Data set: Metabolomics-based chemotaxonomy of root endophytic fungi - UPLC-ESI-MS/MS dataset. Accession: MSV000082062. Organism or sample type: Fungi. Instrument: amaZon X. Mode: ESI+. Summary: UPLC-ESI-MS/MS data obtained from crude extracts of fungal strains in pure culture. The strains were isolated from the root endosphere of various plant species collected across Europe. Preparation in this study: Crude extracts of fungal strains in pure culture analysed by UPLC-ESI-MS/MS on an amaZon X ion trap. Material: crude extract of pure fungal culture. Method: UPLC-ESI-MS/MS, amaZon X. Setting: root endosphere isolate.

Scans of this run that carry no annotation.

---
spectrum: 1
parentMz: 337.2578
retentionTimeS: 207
mz_array: [205.059, 267.031, 189.026, 143.087, 249.038, 231.067, 206.100, 221.070, 268.053, 115.084, 190.021, 232.003, 193.079, 250.081, 319.087, 144.041, 278.963, 301.103, 222.030, 321.188, 204.165, 203.054]
intensity_array: [1000, 827, 758, 324, 313, 264, 171, 147, 96, 82, 82, 79, 40, 36, 33, 30, 28, 25, 20, 20, 19, 18]

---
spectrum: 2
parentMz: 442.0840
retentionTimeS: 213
mz_array: [424.068, 310.102, 423.824, 405.975, 382.209, 425.050, 406.998, 312.008, 225.052, 423.083, 396.061, 393.046, 414.772, 431.243, 306.109, 272.125, 394.038, 412.923, 242.017, 396.922, 399.029, 254.145]
intensity_array: [1000, 622, 513, 463, 420, 389, 379, 370, 352, 345, 342, 301, 300, 299, 293, 292, 288, 281, 276, 266, 241, 232]

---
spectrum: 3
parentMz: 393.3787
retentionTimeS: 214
mz_array: [268.156, 269.146, 300.040, 267.126, 375.057, 335.218, 251.074, 199.151, 376.295, 211.114, 185.165, 309.205, 181.109, 375.182, 265.126, 213.244, 295.076, 310.177, 235.148, 270.108, 361.025, 249.075]
intensity_array: [1000, 299, 213, 208, 200, 179, 111, 105, 99, 76, 74, 70, 64, 59, 57, 57, 53, 52, 52, 51, 47, 40]

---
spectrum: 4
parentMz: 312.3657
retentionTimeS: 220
mz_array: [177.030, 145.065, 188.025, 117.121, 178.043, 189.045, 146.042, 176.026, 175.057, 137.987, 294.968, 205.976, 293.131, 266.266, 133.109, 187.166, 255.193, 252.081, 288.147]
intensity_array: [1000, 594, 544, 94, 93, 82, 56, 32, 24, 22, 20, 15, 13, 12, 12, 12, 12, 11, 11]

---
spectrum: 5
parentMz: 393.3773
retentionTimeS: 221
mz_array: [268.154, 269.143, 267.128, 335.264, 376.200, 375.275, 374.120, 309.180, 227.136, 211.107, 377.246, 270.125, 280.957, 279.004, 333.174, 241.188, 337.200, 332.094, 348.013, 201.080, 323.259, 336.232]
intensity_array: [1000, 425, 300, 292, 143, 126, 87, 84, 80, 78, 66, 64, 62, 61, 60, 57, 56, 54, 52, 48, 45, 44]

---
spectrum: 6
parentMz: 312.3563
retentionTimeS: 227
mz_array: [177.035, 145.069, 188.043, 291.933, 292.970, 175.110, 293.994, 178.011, 253.179, 304.238, 146.090, 189.054, 117.142, 209.990, 238.084, 251.972, 176.065, 283.055, 293.144, 304.996, 221.103, 209.116]
intensity_array: [1000, 782, 619, 335, 242, 197, 159, 149, 128, 127, 115, 113, 102, 94, 93, 91, 90, 85, 79, 76, 69, 64]

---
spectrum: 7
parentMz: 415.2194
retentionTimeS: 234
mz_array: [133.080, 177.104, 371.165, 396.051, 221.031, 327.113, 283.113, 397.192, 265.141, 398.037, 134.149, 309.063, 250.945, 175.086, 385.346, 379.176, 368.883, 364.084, 392.303, 372.069, 352.053, 354.179]
intensity_array: [1000, 561, 379, 268, 256, 211, 209, 195, 160, 159, 141, 123, 123, 121, 103, 103, 93, 92, 91, 91, 91, 89]

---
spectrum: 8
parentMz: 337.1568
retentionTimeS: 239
mz_array: [267.066, 205.090, 189.022, 249.066, 143.080, 231.063, 221.091, 268.059, 319.121, 206.050, 189.988, 232.109, 321.272, 250.015, 320.190, 115.030, 318.052, 203.027, 222.064, 308.912, 292.099, 301.131]
intensity_array: [1000, 982, 851, 366, 344, 335, 209, 138, 108, 96, 63, 53, 50, 47, 43, 40, 34, 31, 29, 27, 27, 26]

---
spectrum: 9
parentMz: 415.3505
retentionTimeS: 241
mz_array: [396.050, 398.082, 397.047, 398.899, 370.112, 177.053, 371.063, 327.193, 382.116, 242.989, 372.018, 244.079, 301.847, 272.005, 397.217, 328.040, 397.779, 305.000, 374.051, 368.920, 399.201, 379.137]
intensity_array: [1000, 771, 752, 467, 406, 383, 349, 339, 310, 308, 291, 271, 248, 232, 232, 227, 223, 215, 212, 210, 200, 200]

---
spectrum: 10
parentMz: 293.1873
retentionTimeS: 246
mz_array: [233.051, 275.060, 209.039, 234.057, 207.032, 276.048, 257.011, 235.020, 210.031, 258.010, 236.120, 231.109, 178.876, 196.982]
intensity_array: [1000, 830, 216, 202, 162, 114, 100, 78, 23, 18, 16, 14, 12, 12]

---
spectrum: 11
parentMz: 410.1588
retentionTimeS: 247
mz_array: [391.992, 373.974, 374.995, 392.998, 348.994, 376.002, 283.139, 350.028, 394.076, 289.134, 346.972, 189.960, 346.063, 284.202, 363.897, 333.971, 390.933, 372.878, 368.956, 376.990, 370.412, 347.182]
intensity_array: [1000, 773, 219, 209, 84, 76, 61, 40, 36, 36, 32, 31, 29, 26, 26, 23, 20, 19, 19, 18, 18, 18]

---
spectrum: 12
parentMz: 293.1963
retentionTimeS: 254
mz_array: [275.044, 233.048, 257.062, 274.060, 161.125, 234.019, 207.044, 203.035, 248.069, 215.084, 235.049, 213.086, 157.053, 109.053, 159.093, 264.089, 247.049, 185.209, 272.973, 277.961, 276.146, 211.101]
intensity_array: [1000, 987, 236, 222, 146, 129, 120, 108, 104, 100, 99, 96, 90, 88, 80, 80, 79, 78, 76, 69, 67, 63]

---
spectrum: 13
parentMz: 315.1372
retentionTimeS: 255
mz_array: [283.066, 257.004, 284.084, 296.996, 297.280, 272.933, 298.010, 181.169, 270.044, 286.849, 235.216, 269.131, 296.039, 258.018, 185.241, 159.178, 299.051, 267.060, 274.044, 288.011, 293.960, 302.095]
intensity_array: [1000, 165, 112, 66, 46, 30, 30, 28, 27, 23, 22, 22, 21, 21, 20, 19, 18, 17, 17, 17, 16, 16]

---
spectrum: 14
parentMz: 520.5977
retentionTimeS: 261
mz_array: [503.200, 504.155, 459.122, 502.157, 501.265, 501.030, 484.109, 483.041, 185.025, 443.081, 505.143, 415.361, 451.095, 457.114, 458.088, 456.131, 501.803, 499.497, 449.928, 504.358, 175.038, 504.719]
intensity_array: [1000, 196, 137, 92, 63, 62, 59, 57, 54, 52, 49, 48, 46, 46, 35, 34, 34, 33, 33, 31, 31, 30]

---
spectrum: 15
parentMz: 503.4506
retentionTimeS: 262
mz_array: [485.083, 461.984, 486.160, 487.133, 483.960, 467.038, 459.199, 441.116, 467.890, 466.067, 443.014, 442.153, 444.153, 354.069, 463.947, 492.740, 495.040, 484.213, 472.156, 462.793, 456.940, 464.987]
intensity_array: [1000, 890, 752, 508, 503, 438, 347, 335, 310, 304, 273, 257, 229, 207, 204, 204, 197, 194, 193, 181, 172, 167]

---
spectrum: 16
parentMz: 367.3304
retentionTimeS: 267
mz_array: [349.016, 321.039, 350.023, 322.056, 348.009, 350.798, 322.980, 331.044, 320.246, 308.020, 164.991, 351.020, 346.144, 302.092, 332.065, 319.953]
intensity_array: [1000, 470, 274, 76, 69, 20, 19, 19, 18, 15, 14, 12, 12, 12, 12, 11]

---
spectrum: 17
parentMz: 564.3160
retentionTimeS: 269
mz_array: [548.347, 547.230, 435.286, 322.238, 544.981, 545.968, 501.114, 545.261, 505.270, 502.060, 507.903, 554.454, 549.125, 503.292, 547.905, 535.942, 499.919, 518.063, 457.834, 486.395, 546.164, 490.963]
intensity_array: [1000, 796, 272, 198, 72, 72, 66, 59, 59, 46, 45, 45, 41, 40, 39, 36, 35, 35, 34, 34, 33, 32]

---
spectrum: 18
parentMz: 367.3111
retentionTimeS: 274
mz_array: [349.029, 321.032, 350.050, 322.034, 348.129, 351.195, 278.997, 307.099, 304.995, 337.088, 251.973, 350.157, 338.129, 271.133, 325.006, 291.150, 319.981, 251.105, 206.022, 201.235, 271.907, 331.019]
intensity_array: [1000, 384, 207, 109, 97, 76, 53, 48, 45, 38, 37, 36, 36, 35, 34, 34, 33, 31, 30, 30, 30, 29]

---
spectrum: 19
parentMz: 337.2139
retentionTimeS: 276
mz_array: [205.101, 267.042, 189.016, 231.065, 249.021, 143.055, 221.076, 206.054, 268.083, 190.010, 319.066, 266.162, 320.066, 318.155, 317.149, 202.989, 250.072, 255.081, 232.052, 320.925, 222.048, 329.111]
intensity_array: [1000, 708, 606, 285, 249, 245, 111, 110, 101, 82, 77, 55, 51, 51, 48, 43, 42, 38, 37, 37, 36, 30]

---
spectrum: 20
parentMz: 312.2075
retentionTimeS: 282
mz_array: [145.051, 177.071, 188.031, 218.086, 176.045, 117.069, 146.141, 121.026, 295.110, 256.215, 192.067, 143.070, 199.036, 175.120, 268.087, 162.052, 203.089, 279.113, 136.067, 294.132, 219.078, 293.144]
intensity_array: [1000, 579, 472, 454, 248, 198, 195, 180, 176, 147, 140, 139, 128, 120, 114, 113, 111, 109, 104, 95, 93, 86]

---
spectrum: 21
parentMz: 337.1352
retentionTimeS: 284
mz_array: [205.094, 267.063, 189.036, 143.074, 231.048, 248.995, 221.045, 206.094, 318.072, 319.094, 190.003, 250.037, 317.034, 272.020, 268.003, 193.080, 295.055, 301.148, 317.212, 232.112, 300.062, 261.166]
intensity_array: [1000, 804, 667, 327, 296, 279, 158, 90, 90, 75, 70, 65, 56, 49, 46, 31, 30, 29, 27, 27, 27, 26]

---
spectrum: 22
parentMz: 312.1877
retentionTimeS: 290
mz_array: [293.223, 145.053, 253.078, 303.094, 229.090, 199.028, 294.077, 276.209, 275.196, 211.076, 238.023, 298.897, 162.016, 178.991, 191.959, 281.091, 121.051, 123.073, 200.970, 197.093, 218.174, 217.999]
intensity_array: [1000, 887, 652, 560, 452, 448, 367, 322, 308, 301, 298, 286, 275, 263, 260, 256, 254, 241, 236, 233, 224, 220]

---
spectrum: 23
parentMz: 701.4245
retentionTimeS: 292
mz_array: [681.828, 683.818, 331.026, 682.921, 683.196, 639.080, 304.017, 654.668, 349.120, 653.981, 684.078, 331.988, 303.033, 632.479, 674.117, 684.762, 683.408, 674.364, 664.056, 550.466, 554.930, 542.212]
intensity_array: [1000, 429, 377, 282, 221, 175, 165, 148, 141, 138, 136, 136, 130, 125, 106, 103, 102, 93, 93, 90, 88, 84]

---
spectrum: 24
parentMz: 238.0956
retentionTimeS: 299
mz_array: [206.024, 219.105, 177.186, 201.155, 220.223, 221.073, 178.226, 190.036, 192.124, 191.108, 207.091, 218.184, 147.116, 199.971, 118.026, 159.022, 145.088, 173.035, 211.209, 205.178, 208.091, 136.084]
intensity_array: [1000, 327, 150, 146, 121, 119, 97, 88, 86, 75, 74, 67, 62, 61, 57, 51, 50, 49, 41, 41, 39, 38]

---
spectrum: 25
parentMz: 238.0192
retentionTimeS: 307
mz_array: [206.016, 219.160, 201.199, 219.944, 221.145, 118.092, 135.180, 207.063, 203.181, 218.101, 195.107, 220.151, 189.134, 149.053, 191.239, 163.097, 218.776, 181.073, 207.928, 192.021, 213.897, 166.115]
intensity_array: [1000, 705, 204, 109, 104, 90, 88, 78, 76, 72, 70, 66, 56, 56, 54, 48, 46, 43, 40, 40, 38, 37]

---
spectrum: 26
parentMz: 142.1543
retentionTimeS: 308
mz_array: [124.477, 123.936]
intensity_array: [1000, 330]

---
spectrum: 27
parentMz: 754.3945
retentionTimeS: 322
mz_array: [735.984, 736.935, 737.977, 717.976, 718.959, 735.033, 734.041, 716.949, 719.920, 716.034, 740.444, 736.444, 737.398, 636.183, 739.262]
intensity_array: [1000, 498, 199, 132, 64, 48, 26, 23, 22, 15, 13, 13, 11, 11, 11]

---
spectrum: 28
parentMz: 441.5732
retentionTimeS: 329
mz_array: [423.196, 285.065, 425.222, 287.033, 424.207, 204.998, 203.048, 421.264, 422.150, 405.268, 286.039, 300.892, 387.239, 404.191, 377.190, 306.047, 394.001, 311.192, 411.175, 293.183, 423.671, 379.992]
intensity_array: [1000, 917, 641, 522, 323, 298, 298, 180, 166, 164, 137, 79, 74, 66, 59, 58, 58, 56, 54, 53, 52, 52]

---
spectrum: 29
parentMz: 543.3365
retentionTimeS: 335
mz_array: [473.174, 383.160, 353.154, 293.103, 474.225, 295.148, 455.177, 525.325, 457.178, 475.262, 524.932, 323.099, 483.239, 294.178, 273.129, 354.200, 311.016, 309.161, 384.160, 355.151, 484.275, 472.109]
intensity_array: [1000, 660, 299, 196, 190, 175, 133, 123, 117, 88, 84, 83, 69, 48, 47, 44, 42, 42, 41, 41, 41, 37]

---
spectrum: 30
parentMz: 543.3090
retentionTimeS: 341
mz_array: [525.026, 443.171, 355.130, 524.029, 526.074, 483.221, 525.255, 473.221, 523.231, 484.225, 353.173, 527.017, 444.158, 293.139, 383.135, 356.177, 524.190, 507.176, 354.229, 452.362, 455.063, 541.209]
intensity_array: [1000, 753, 692, 646, 529, 499, 412, 406, 277, 215, 214, 179, 143, 141, 133, 113, 105, 91, 89, 71, 67, 67]
